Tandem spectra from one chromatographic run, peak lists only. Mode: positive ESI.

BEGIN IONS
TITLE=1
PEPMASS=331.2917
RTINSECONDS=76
109.115 3
155.053 2
187.087 3
189.143 8
191.114 4
211.062 4
221.110 3
223.137 2
237.198 3
249.199 4
253.136 3
255.097 2
261.213 2
275.089 3
277.091 4
286.303 3
295.145 24
295.291 2
296.125 8
311.281 4
313.230 100
314.183 20
END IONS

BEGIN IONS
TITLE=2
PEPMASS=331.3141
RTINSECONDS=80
119.114 2
141.112 3
187.167 4
189.151 5
191.143 6
203.085 3
235.089 4
239.075 2
251.070 2
253.286 2
257.103 5
277.108 5
295.154 35
296.119 7
310.772 3
311.304 3
313.201 100
314.199 21
END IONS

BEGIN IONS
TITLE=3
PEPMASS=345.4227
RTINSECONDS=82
149.063 12
160.919 8
185.085 8
189.046 13
191.165 14
199.066 9
203.154 12
205.089 13
235.119 9
237.145 10
239.087 8
253.095 15
267.167 9
277.085 23
285.132 10
295.148 89
296.180 29
300.944 8
313.148 40
327.171 100
327.384 10
328.137 24
END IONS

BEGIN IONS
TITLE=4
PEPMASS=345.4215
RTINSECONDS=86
147.160 8
149.077 6
187.099 12
188.215 7
189.102 19
191.194 11
199.076 7
235.138 12
237.032 26
238.068 7
239.052 6
253.156 10
267.145 14
295.155 59
296.206 14
309.125 8
313.111 45
317.008 9
317.985 7
327.210 100
328.206 24
329.203 7
END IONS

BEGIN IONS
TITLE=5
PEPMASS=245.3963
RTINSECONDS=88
120.118 100
130.958 4
131.177 5
144.027 20
157.928 6
172.100 5
177.198 4
185.022 6
186.184 38
187.216 11
189.065 15
196.959 7
199.096 21
200.053 6
200.987 12
202.115 7
217.077 58
225.053 8
226.951 7
228.074 15
229.269 10
241.834 7
END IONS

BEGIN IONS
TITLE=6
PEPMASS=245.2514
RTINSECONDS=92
110.868 3
118.957 4
120.090 100
130.053 5
131.082 19
144.058 16
149.024 7
179.083 2
186.191 56
187.087 13
189.166 13
199.945 19
201.178 3
215.142 19
216.987 58
217.132 17
223.147 14
224.803 6
226.051 2
227.119 19
228.162 15
228.962 4
END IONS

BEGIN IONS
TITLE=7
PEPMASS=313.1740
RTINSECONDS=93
109.114 39
121.022 17
123.069 29
133.097 19
151.050 16
161.069 21
161.897 16
172.063 16
219.115 24
223.032 16
224.147 17
239.070 30
253.132 18
257.318 34
266.993 21
268.170 27
279.154 25
292.954 45
293.217 16
295.126 100
296.328 21
297.123 19
END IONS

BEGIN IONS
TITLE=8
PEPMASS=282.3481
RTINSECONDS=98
106.987 11
109.133 11
111.111 8
121.024 13
123.166 16
125.062 13
149.123 10
163.139 22
165.084 17
172.990 8
177.095 15
181.017 13
191.202 10
209.089 9
225.125 10
245.121 28
247.206 100
248.173 21
262.910 18
263.159 11
265.213 61
266.247 11
END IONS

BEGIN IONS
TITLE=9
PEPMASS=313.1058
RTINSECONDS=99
108.968 35
111.131 41
117.046 26
123.059 52
172.109 51
201.072 41
205.022 34
214.210 48
229.053 29
237.107 25
248.969 46
253.075 100
253.957 27
257.082 24
267.935 25
277.101 35
281.066 25
293.146 66
293.946 24
294.235 49
294.856 34
295.114 70
END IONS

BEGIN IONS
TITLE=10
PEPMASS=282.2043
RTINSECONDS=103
121.103 8
123.088 12
135.105 10
139.011 10
141.115 8
149.075 9
150.101 18
151.126 8
153.163 10
163.096 26
165.122 14
168.091 18
177.085 8
180.003 29
180.981 13
191.201 30
245.209 17
247.149 73
248.250 9
263.136 20
265.191 100
266.241 8
END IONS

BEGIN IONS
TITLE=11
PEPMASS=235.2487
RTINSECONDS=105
117.130 21
131.026 19
135.147 20
147.106 59
150.956 25
157.018 47
159.082 86
161.014 32
173.076 27
174.015 21
175.049 100
176.136 23
185.038 51
189.142 54
191.083 78
193.062 30
203.084 54
205.114 25
207.078 31
216.978 46
218.934 23
224.835 41
END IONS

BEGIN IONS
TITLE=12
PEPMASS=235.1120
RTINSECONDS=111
106.022 11
119.016 11
123.152 8
131.060 14
147.086 10
157.119 25
159.111 52
161.092 27
166.959 6
173.066 14
175.072 31
176.125 23
184.984 20
189.050 27
191.099 100
193.108 16
203.048 31
205.058 8
207.088 6
215.971 11
217.081 21
225.177 8
END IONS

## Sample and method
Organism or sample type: Fungi
Instrument: amaZon X
Preparation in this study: Crude extracts of fungal strains in pure culture analysed by UPLC-ESI-MS/MS on an amaZon X ion trap.
Study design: Crude extracts of many fungal strains isolated from plant root endosphere were profiled by UPLC-ESI-MS/MS for chemotaxonomy. Each run is a different strain in pure culture.
Method: UPLC-ESI-MS/MS, amaZon X
Setting: root endosphere isolate
Material: crude extract of pure fungal culture
Project: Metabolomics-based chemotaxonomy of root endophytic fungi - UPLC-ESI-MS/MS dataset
